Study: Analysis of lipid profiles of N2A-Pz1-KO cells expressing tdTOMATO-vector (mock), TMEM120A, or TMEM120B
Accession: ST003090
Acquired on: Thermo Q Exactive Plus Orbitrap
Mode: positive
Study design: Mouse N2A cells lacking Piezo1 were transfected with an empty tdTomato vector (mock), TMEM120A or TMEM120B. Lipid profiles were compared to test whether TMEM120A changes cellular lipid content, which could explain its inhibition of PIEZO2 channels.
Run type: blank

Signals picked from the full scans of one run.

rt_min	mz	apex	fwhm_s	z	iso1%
8.88	375.214	1.7e4	4	-	-
8.88	378.321	1.4e4	19	-	-
8.89	344.185	3.1e4	26	-	-
8.89	533.920	1.6e4	9	-	-
8.90	410.347	5.3e4	13	-	-
8.90	305.247	4.9e4	19	-	-
8.90	330.214	4.3e4	15	-	-
8.90	392.993	2.5e4	43	-	-
8.90	325.254	2.0e4	7	-	-
8.90	370.253	1.8e4	12	-	-
8.90	417.319	1.6e4	9	-	-
8.90	720.488	1.6e4	11	-	-
8.91	386.151	2.2e4	12	-	-
8.91	431.335	1.6e4	10	-	-
8.91	467.181	1.5e4	9	-	-
8.91	426.299	3.7e4	11	-	-
8.91	344.352	3.1e4	19	-	-
8.91	361.178	2.2e4	12	-	-
8.91	524.298	2.1e4	21	-	-
8.91	532.161	1.9e4	9	-	-
8.91	515.134	1.7e4	6	-	-
8.91	378.284	1.5e4	9	-	-
8.92	546.400	5.4e4	13	1	29
8.92	416.315	5.2e4	13	-	-
8.92	303.253	2.8e4	16	-	-
8.92	565.947	2.1e4	12	-	-
8.92	319.226	1.6e4	8	-	-
8.92	313.237	1.6e4	8	-	-
8.92	374.269	1.5e4	14	-	-
8.92	478.389	1.4e4	20	-	-
8.93	529.439	5.2e4	17	-	-
8.93	430.331	4.9e4	13	-	-
8.93	363.196	4.7e4	17	-	-
8.93	601.471	3.2e4	17	-	-
8.93	471.248	2.3e4	11	-	-
8.93	478.352	2.1e4	25	-	-
8.93	356.260	1.9e4	11	-	-
8.93	430.352	1.5e4	6	-	-
8.94	303.192	3.7e4	15	-	-
8.94	351.193	3.2e4	12	-	-
8.94	386.289	2.2e4	19	-	-
8.95	543.455	2.7e4	16	1	52
8.95	317.189	2.3e4	13	-	-
8.95	313.329	2.1e4	13	-	-
8.95	384.269	2.0e4	17	-	-
8.96	644.494	5.8e4	18	1	44
8.96	462.306	2.8e4	12	-	-
8.96	309.182	1.4e4	17	-	-
8.96	312.234	1.4e4	3	-	-
8.97	436.879	1.7e4	5	-	-
8.97	371.277	1.5e4	9	-	-
8.97	300.289	1.5e4	13	-	-
8.97	441.188	2.3e4	9	-	-
8.97	307.261	2.2e4	13	-	-
8.97	427.220	1.7e4	11	-	-
8.98	502.373	5.4e4	15	-	-
8.98	358.295	2.6e4	10	-	-
8.98	530.442	2.5e4	15	-	-
8.98	434.274	2.2e4	14	-	-
8.98	460.363	1.7e4	20	-	-
8.98	392.227	1.6e4	96	-	-
8.98	438.342	1.5e4	6	-	-
8.98	373.219	1.4e4	16	-	-
8.99	537.951	1.5e4	25	-	-
8.99	440.300	1.5e4	8	-	-
8.99	444.368	1.4e4	16	-	-
9.00	676.462	2.1e4	13	-	-
9.01	367.324	2.6e4	10	-	-
9.01	349.294	2.4e4	14	-	-
9.01	450.415	1.6e4	14	-	-
9.01	341.267	1.5e4	7	-	-
9.02	380.352	4.4e4	17	-	-
9.02	436.339	3.0e4	12	-	-
9.02	503.377	1.8e4	13	-	-
9.02	393.239	1.8e4	14	-	-
9.02	446.383	1.6e4	23	-	-
9.02	388.305	1.5e4	24	-	-
9.03	396.347	5.6e4	13	-	-
9.03	324.289	2.7e4	23	-	-
9.03	390.338	2.5e4	13	-	-
9.03	376.129	2.1e4	4	-	-
9.03	790.587	2.1e4	14	-	-
9.03	526.431	1.5e4	6	-	-
9.04	414.357	2.8e4	31	-	-
9.04	322.274	1.7e4	45	-	-
9.04	455.387	1.6e4	20	-	-
9.04	335.136	2.1e4	13	-	-
9.04	427.302	1.8e4	17	-	-
9.05	587.892	1.6e4	34	-	-
9.06	390.321	2.3e4	43	-	-
9.06	381.355	1.8e4	13	-	-
9.06	428.300	1.7e4	26	-	-
9.06	338.305	1.6e4	10	-	-
9.07	348.310	4.7e4	18	-	-
9.07	367.245	3.5e4	16	-	-
9.08	375.329	5.0e4	13	-	-
9.08	354.269	2.2e4	15	-	-
9.08	367.209	1.9e4	12	-	-
9.08	432.368	1.5e4	10	-	-
9.08	834.614	1.5e4	7	-	-
